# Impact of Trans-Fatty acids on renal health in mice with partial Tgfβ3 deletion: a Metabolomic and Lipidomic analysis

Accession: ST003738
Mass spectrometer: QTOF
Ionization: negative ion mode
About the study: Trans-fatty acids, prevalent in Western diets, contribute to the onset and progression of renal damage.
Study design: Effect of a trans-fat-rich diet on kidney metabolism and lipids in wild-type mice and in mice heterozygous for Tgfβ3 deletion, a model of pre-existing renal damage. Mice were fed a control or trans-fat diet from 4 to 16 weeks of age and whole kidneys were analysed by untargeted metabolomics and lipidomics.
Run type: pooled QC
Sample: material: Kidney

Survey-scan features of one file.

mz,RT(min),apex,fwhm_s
726.964,21.36,8.9e2,37
768.709,21.38,1.3e3,17
145.896,21.38,1.3e3,115
136.921,21.38,1.0e3,11
166.924,21.38,1.0e3,36
178.978,21.40,1.4e3,12
514.893,21.40,1.1e3,138
94.919,21.41,1.1e3,33
117.935,21.41,1.1e3,31
143.938,21.41,1.1e3,14
128.997,21.41,9.6e2,6
365.890,21.41,9.3e2,74
374.986,21.43,9.7e2,11
1264.179,21.45,9.6e2,118
508.876,21.45,9.4e2,103
93.919,21.46,1.0e3,13
180.900,21.50,1.5e3,5
202.941,21.51,1.4e3,47
180.907,21.53,1.5e3,12
778.954,21.53,9.3e2,56
1272.207,21.53,9.0e2,117
187.942,21.56,1.3e3,112
160.976,21.58,1.9e3,11
116.986,21.58,1.2e3,13
131.969,21.58,1.0e3,38
295.989,21.60,9.5e2,57
135.902,21.61,2.2e3,57
388.876,21.63,1.0e3,35
180.900,21.65,1.7e3,26
91.922,21.66,2.3e3,10
322.888,21.68,1.1e3,9
250.145,21.68,9.2e2,6
1274.205,21.70,1.1e3,139
318.980,21.70,1.1e3,31
147.940,21.71,1.2e3,45
728.958,21.71,1.1e3,453
286.973,21.71,9.2e2,17
178.977,21.73,1.1e3,6
170.871,21.73,9.3e2,12
157.932,21.73,9.0e2,49
341.109,21.75,1.6e3,748
176.909,21.75,9.9e2,60
180.915,21.76,1.6e3,20
289.935,21.76,1.0e3,26
143.936,21.78,1.0e3,17
646.972,21.78,9.1e2,56
99.945,21.83,1.4e3,29
158.939,21.85,9.6e2,65
312.977,21.85,9.3e2,19
129.936,21.86,1.2e3,12
263.869,21.86,1.1e3,66
310.963,21.90,1.1e3,47
439.889,21.90,1.0e3,30
138.907,21.90,8.9e2,26
94.918,21.91,1.1e3,20
178.951,21.91,1.1e3,31
206.922,21.91,1.0e3,39
322.890,21.93,1.0e3,4
151.897,21.98,1.5e3,449
1024.928,21.98,9.9e2,6
1248.184,21.98,9.0e2,81
93.919,22.00,1.2e3,89
160.976,22.01,1.6e3,11
270.978,22.03,1.1e3,15
190.978,22.05,9.3e2,23
404.980,22.06,9.7e2,10
187.943,22.10,1.2e3,39
155.915,22.10,9.7e2,25
1024.950,22.10,9.1e2,17
196.921,22.10,8.9e2,45
654.981,22.11,9.7e2,80
340.984,22.11,9.2e2,55
322.887,22.11,9.1e2,10
388.875,22.11,8.9e2,75
180.913,22.13,1.2e3,8
442.834,22.13,1.2e3,305
146.987,22.13,1.0e3,61
538.964,22.13,9.0e2,52
440.891,22.15,1.1e3,22
117.936,22.15,9.7e2,33
162.839,22.18,1.1e3,141
264.999,22.18,9.0e2,14
176.909,22.18,8.9e2,31
180.907,22.20,1.2e3,12
219.967,22.20,1.2e3,36
374.989,22.20,1.0e3,13
306.915,22.20,9.0e2,52
204.983,22.21,2.5e3,123
188.948,22.21,1.5e3,100
166.924,22.21,1.0e3,9
162.932,22.23,9.4e2,64
303.912,22.25,1.9e3,406
160.976,22.25,1.6e3,4
247.890,22.26,9.0e2,11
275.903,22.28,1.6e3,188
329.029,22.30,9.2e2,10
93.999,22.31,1.1e3,92
103.977,22.31,1.0e3,30
322.891,22.31,1.0e3,18
392.879,22.31,9.5e2,7
874.946,22.31,9.3e2,100
172.870,22.33,1.2e3,106
336.874,22.33,1.1e3,18
257.919,22.35,3.2e3,385
122.932,22.35,1.2e3,66
155.915,22.36,1.1e3,106
439.888,22.36,1.1e3,28
461.883,22.36,9.4e2,42
180.900,22.38,1.6e3,26
306.859,22.40,2.4e3,185
179.903,22.40,2.0e3,179
178.993,22.40,1.6e3,89
842.960,22.40,8.9e2,43
91.922,22.41,3.0e3,82
334.866,22.43,2.0e3,58
216.865,22.43,1.3e3,137
151.901,22.43,1.1e3,6
796.740,22.43,9.7e2,14
219.932,22.43,9.5e2,20
1040.940,22.45,1.1e3,740
340.983,22.45,9.7e2,86
229.916,22.46,1.3e3,115
86.977,22.46,1.2e3,131
129.945,22.48,2.0e3,76
488.830,22.48,1.2e3,98
233.943,22.48,1.0e3,10
263.871,22.48,9.2e2,8
94.995,22.50,2.7e3,67
170.988,22.51,2.7e3,123
104.996,22.51,1.9e3,72
524.972,22.51,1.6e3,355
182.898,22.51,1.0e3,12
680.058,22.51,9.5e2,6
262.862,22.53,1.7e3,227
270.980,22.53,1.2e3,109
424.983,22.53,1.1e3,112
187.948,22.53,1.1e3,12
510.981,22.53,9.0e2,64
690.964,22.55,1.9e3,126
154.992,22.56,2.2e3,98
490.975,22.56,1.1e3,69
523.851,22.56,9.2e2,45
746.964,22.58,1.3e3,156
289.935,22.58,1.0e3,69
305.914,22.58,9.8e2,18
139.891,22.58,9.8e2,9
258.981,22.60,2.3e3,173
174.998,22.60,1.7e3,68
224.996,22.60,1.5e3,63
260.996,22.60,9.7e2,46
103.977,22.60,9.6e2,41
324.992,22.60,9.3e2,57
301.931,22.60,8.9e2,18
1115.989,22.61,2.5e3,114
188.947,22.61,1.2e3,18
206.941,22.61,1.0e3,33
596.976,22.61,9.4e2,32
135.911,22.63,2.9e3,126
740.960,22.63,2.1e3,137
1065.992,22.63,1.9e3,99
202.941,22.63,1.5e3,82
137.908,22.63,1.2e3,55
272.979,22.63,1.1e3,56
226.995,22.63,1.1e3,42
308.978,22.63,1.1e3,61
212.982,22.63,1.0e3,21
130.944,22.65,3.2e3,322
148.955,22.65,1.5e3,160
322.977,22.65,1.4e3,107
1215.982,22.65,1.3e3,101
322.891,22.65,1.2e3,16
1088.926,22.65,9.4e2,35
328.983,22.67,3.4e3,239
231.931,22.67,1.1e3,15
576.973,22.67,1.0e3,28
245.989,22.68,1.1e3,11
219.931,22.68,1.1e3,87
116.986,22.68,1.0e3,11
470.841,22.68,9.0e2,11
362.970,22.70,2.3e3,65
840.954,22.70,2.1e3,180
640.967,22.70,1.9e3,78
1165.985,22.70,1.9e3,138
144.959,22.70,1.6e3,374
590.970,22.70,1.6e3,62
696.968,22.70,1.2e3,246
247.890,22.70,9.1e2,14
540.972,22.72,1.5e3,75
271.869,22.72,9.7e2,10
610.974,22.72,9.5e2,69
128.997,22.73,1.5e3,66
143.961,22.73,1.3e3,80
474.976,22.73,1.3e3,78
222.982,22.73,9.6e2,79
336.871,22.73,9.3e2,10
186.980,22.75,3.0e3,60
312.979,22.75,1.2e3,87
336.971,22.75,1.0e3,26
117.936,22.75,1.0e3,19
157.933,22.75,9.6e2,34
344.911,22.75,9.4e2,18
218.985,22.77,2.3e3,705
120.991,22.77,1.6e3,77
286.973,22.77,1.6e3,54
574.969,22.77,1.3e3,126
495.972,22.77,1.1e3,161
211.000,22.77,9.0e2,13
762.945,22.78,2.6e3,103
455.864,22.78,1.2e3,308
158.939,22.78,1.1e3,54
626.970,22.78,1.1e3,80
187.943,22.78,1.1e3,10
240.062,22.78,1.1e3,8
269.131,22.78,9.9e2,16
1062.924,22.78,9.7e2,116
185.925,22.78,9.4e2,19
794.621,22.80,3.0e3,13
812.941,22.80,2.3e3,116
726.964,22.80,1.1e3,93
374.987,22.80,1.0e3,12
826.958,22.80,9.3e2,12
236.977,22.82,3.1e3,54
254.987,22.82,1.9e3,86
160.976,22.82,1.7e3,11
578.968,22.82,1.6e3,137
354.980,22.82,1.1e3,57
118.943,22.82,9.9e2,84
212.980,22.82,9.6e2,29
166.924,22.82,9.1e2,20
712.949,22.83,3.1e3,102
622.958,22.83,1.9e3,243
152.901,22.83,1.1e3,19
158.000,22.83,1.0e3,77
375.844,22.83,9.8e2,231
310.964,22.83,9.0e2,4
528.972,22.85,1.4e3,167
678.961,22.85,1.1e3,593
243.989,22.85,9.6e2,64
147.011,22.87,9.0e2,18
233.946,22.88,1.2e3,134
754.975,22.88,1.1e3,288
572.962,22.90,1.9e3,140
522.966,22.90,1.6e3,194
304.984,22.90,1.3e3,103
336.876,22.90,9.9e2,11
291.882,22.90,9.1e2,8
208.984,22.92,3.2e3,113
428.977,22.92,2.0e3,221
99.945,22.92,1.6e3,51
372.974,22.92,1.4e3,151
168.989,22.93,3.6e3,768
645.962,22.93,3.1e3,264
478.974,22.93,1.6e3,151
500.975,22.93,1.3e3,166
628.964,22.93,1.2e3,443
187.944,22.93,1.2e3,28
447.974,22.93,9.4e2,6
233.027,22.93,9.0e2,25
93.035,22.95,2.0e3,98
674.959,22.95,1.2e3,345
305.915,22.95,8.9e2,88
704.978,22.97,1.1e3,169
461.885,22.97,9.6e2,17
94.981,22.98,2.1e3,68
672.955,22.98,1.9e3,238
422.971,22.98,1.8e3,92
790.957,23.00,2.1e3,148
624.963,23.00,1.2e3,176
170.871,23.00,1.2e3,26
166.923,23.00,1.0e3,10
378.981,23.02,2.5e3,199
472.968,23.02,1.7e3,199
772.948,23.02,1.7e3,221
202.938,23.02,1.4e3,8
147.941,23.02,1.1e3,60
172.871,23.02,1.1e3,79
471.837,23.02,9.0e2,7
135.902,23.03,2.3e3,22
822.945,23.03,1.7e3,696
114.949,23.03,1.6e3,169
392.881,23.03,1.1e3,46
130.889,23.03,1.0e3,56
1090.936,23.05,1.1e3,711
328.903,23.05,9.7e2,76
722.952,23.07,2.0e3,210
188.946,23.07,1.1e3,19
203.940,23.07,1.1e3,18
137.908,23.07,1.1e3,23
295.989,23.07,9.8e2,10
95.952,23.08,1.2e3,352
203.954,23.08,1.0e3,24
676.966,23.08,9.9e2,48
204.959,23.10,1.4e3,8
309.861,23.10,9.9e2,148
890.950,23.12,2.0e3,200
180.914,23.13,1.4e3,39
804.971,23.13,1.2e3,760
854.968,23.13,1.2e3,764
778.954,23.13,1.0e3,93
165.939,23.13,9.0e2,17
806.975,23.15,1.2e3,44
138.907,23.17,1.1e3,24
296.990,23.18,1.8e3,135
872.941,23.20,1.7e3,576
264.999,23.20,1.2e3,82
103.950,23.23,8.9e2,16
200.986,23.25,1.4e3,70
322.889,23.25,1.2e3,40
398.885,23.25,9.7e2,22
160.976,23.27,1.9e3,19
93.919,23.27,9.6e2,17
188.947,23.28,1.2e3,22
387.877,23.28,1.2e3,273
222.950,23.30,9.5e2,15
374.955,23.30,9.3e2,38
521.991,23.32,9.0e2,8
299.934,23.33,1.2e3,73
89.025,23.33,9.4e2,9
532.017,23.35,1.2e3,100
162.932,23.37,9.9e2,58
1265.979,23.37,9.3e2,4
507.874,23.37,9.0e2,27
336.877,23.38,9.3e2,26
94.919,23.40,1.0e3,86
365.890,23.40,9.2e2,37
335.863,23.43,1.7e3,182
204.956,23.43,1.5e3,10
990.943,23.43,1.4e3,652
188.944,23.43,1.3e3,10
796.960,23.43,1.2e3,721
170.910,23.43,1.0e3,7
265.970,23.45,9.2e2,10
129.936,23.47,1.0e3,10
488.830,23.47,9.1e2,57
940.947,23.48,1.6e3,672
318.979,23.50,9.7e2,106
180.900,23.52,1.7e3,64
175.961,23.52,1.7e3,199
203.941,23.52,9.2e2,15
396.893,23.53,1.3e3,168
196.920,23.55,1.2e3,105
385.981,23.55,1.1e3,83
219.967,23.55,9.8e2,98
147.011,23.57,9.9e2,31
190.977,23.58,9.4e2,10
188.947,23.60,1.6e3,69
336.875,23.60,1.1e3,6
828.951,23.60,9.4e2,81
250.145,23.60,9.0e2,28
187.945,23.62,1.0e3,5
117.936,23.62,9.6e2,43
308.981,23.63,8.9e2,9
473.285,23.65,9.4e2,70
295.986,23.65,9.4e2,13
148.917,23.67,9.8e2,26
158.939,23.68,1.1e3,138
182.898,23.68,9.7e2,26
185.925,23.70,8.9e2,37
222.950,23.72,1.1e3,46
137.907,23.77,1.0e3,39
365.889,23.77,9.4e2,58
471.838,23.78,9.6e2,87
247.889,23.87,9.3e2,13
135.902,23.88,2.6e3,45
170.871,23.88,1.0e3,56
233.942,23.90,1.1e3,9
165.938,23.90,1.1e3,41
398.885,23.93,1.2e3,32
644.850,23.93,9.4e2,96
180.904,23.95,2.1e3,26
692.959,23.95,1.2e3,391
129.942,23.95,1.0e3,11
117.935,23.95,9.0e2,29
263.867,23.97,1.0e3,6
191.931,23.97,9.0e2,11
233.946,23.98,1.0e3,15
104.959,23.98,9.2e2,12
203.944,24.00,1.2e3,24
1024.944,24.00,8.9e2,20
224.998,24.02,9.7e2,30
143.961,24.03,1.1e3,47
330.897,24.03,9.4e2,55
266.151,24.05,1.2e3,68
206.942,24.07,1.3e3,303
116.986,24.08,1.4e3,14
204.957,24.08,1.3e3,18
190.977,24.08,9.3e2,17
160.989,24.10,3.2e3,240
160.976,24.12,2.1e3,24
336.877,24.12,9.9e2,24
147.941,24.12,9.6e2,54
93.999,24.12,9.2e2,19
180.900,24.15,1.9e3,29
180.913,24.17,1.4e3,29
236.929,24.17,8.9e2,27
91.922,24.18,2.9e3,47
137.908,24.18,1.0e3,40
263.869,24.18,9.6e2,45
135.911,24.20,2.9e3,61
139.005,24.20,1.3e3,221
